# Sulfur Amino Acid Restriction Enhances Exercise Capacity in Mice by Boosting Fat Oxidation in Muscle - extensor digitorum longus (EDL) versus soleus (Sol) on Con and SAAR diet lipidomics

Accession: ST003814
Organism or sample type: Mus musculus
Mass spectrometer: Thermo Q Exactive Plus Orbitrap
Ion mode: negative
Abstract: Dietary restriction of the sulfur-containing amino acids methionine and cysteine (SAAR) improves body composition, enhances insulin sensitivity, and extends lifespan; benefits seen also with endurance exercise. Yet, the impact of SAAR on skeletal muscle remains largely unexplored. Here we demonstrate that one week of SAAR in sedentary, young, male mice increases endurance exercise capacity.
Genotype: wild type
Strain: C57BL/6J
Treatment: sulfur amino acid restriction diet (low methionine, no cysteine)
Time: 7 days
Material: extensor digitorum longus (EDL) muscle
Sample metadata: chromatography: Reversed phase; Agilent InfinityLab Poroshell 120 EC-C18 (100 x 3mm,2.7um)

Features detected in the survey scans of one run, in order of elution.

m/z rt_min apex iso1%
535.343 6.97 3.6e5 -
308.159 6.97 2.0e5 -
511.328 6.97 2.0e5 -
529.339 6.97 1.4e5 -
501.206 6.97 1.4e5 -
347.187 7.00 8.0e5 -
239.165 7.00 5.0e5 -
400.279 7.00 1.6e5 -
495.297 7.00 1.4e5 -
343.192 7.00 1.4e5 -
321.132 7.02 5.9e5 -
609.347 7.02 1.2e5 -
340.221 7.02 1.1e5 -
441.286 7.04 7.0e5 25
365.234 7.04 2.9e5 -
361.179 7.04 1.9e5 -
543.354 7.04 1.7e5 -
533.314 7.04 1.5e5 -
278.184 7.04 1.3e5 -
454.017 7.04 1.2e5 -
399.276 7.06 6.2e5 -
225.186 7.06 3.4e5 -
495.260 7.06 2.2e5 -
467.302 7.06 2.1e5 -
515.359 7.06 1.2e5 -
559.350 7.06 1.1e5 -
425.291 7.09 4.5e5 30
423.276 7.09 2.4e5 -
398.263 7.09 1.5e5 -
541.265 7.09 1.2e5 -
243.197 7.11 8.2e5 14
207.103 7.11 7.6e5 -
261.113 7.11 3.3e5 -
429.286 7.11 2.6e5 -
287.129 7.11 2.5e5 -
536.346 7.11 1.1e5 -
335.150 7.11 1.0e5 -
417.226 7.13 7.1e5 26
411.276 7.13 3.4e5 -
671.454 7.13 2.9e5 -
329.153 7.13 2.7e5 -
331.249 7.13 2.6e5 -
317.176 7.13 2.5e5 -
283.138 7.13 2.5e5 -
541.339 7.13 2.0e5 -
387.276 7.13 2.0e5 -
615.375 7.13 9.2e4 -
401.302 7.16 7.7e5 -
220.147 7.16 5.5e5 -
431.220 7.16 5.5e5 -
501.271 7.16 4.9e5 -
235.171 7.16 4.4e5 -
500.058 7.16 3.7e5 -
381.265 7.16 3.3e5 -
389.161 7.16 2.9e5 -
211.053 7.16 2.5e5 -
254.119 7.16 2.1e5 -
713.317 7.16 1.8e5 -
201.150 7.16 1.7e5 -
433.219 7.16 1.6e5 -
535.311 7.16 1.6e5 -
629.409 7.16 1.6e5 -
207.175 7.16 1.5e5 -
343.260 7.16 1.4e5 -
594.277 7.16 1.4e5 -
361.203 7.16 1.2e5 -
583.349 7.16 1.2e5 -
561.327 7.16 1.1e5 -
385.179 7.16 1.1e5 -
329.234 7.18 8.0e5 23
291.161 7.18 7.7e5 19
337.201 7.18 7.2e5 18
319.192 7.18 6.2e5 -
455.302 7.18 4.6e5 33
235.134 7.18 3.9e5 -
281.140 7.18 3.6e5 -
309.154 7.18 3.6e5 -
469.317 7.18 3.4e5 -
591.427 7.18 3.1e5 -
457.200 7.18 3.1e5 -
343.155 7.18 2.0e5 -
375.218 7.18 1.4e5 -
568.262 7.18 1.1e5 -
585.288 7.18 9.8e4 -
289.145 7.20 3.7e5 -
347.151 7.20 3.4e5 -
347.244 7.20 3.2e5 -
499.328 7.20 2.9e5 -
367.177 7.20 2.7e5 -
299.087 7.20 2.3e5 -
249.113 7.20 1.9e5 -
555.354 7.20 1.8e5 -
239.075 7.20 1.7e5 -
569.370 7.20 1.5e5 -
475.284 7.20 1.4e5 -
501.344 7.20 1.3e5 -
309.207 7.23 7.5e5 19
249.186 7.23 5.7e5 -
265.289 7.23 3.5e5 -
457.318 7.23 3.2e5 -
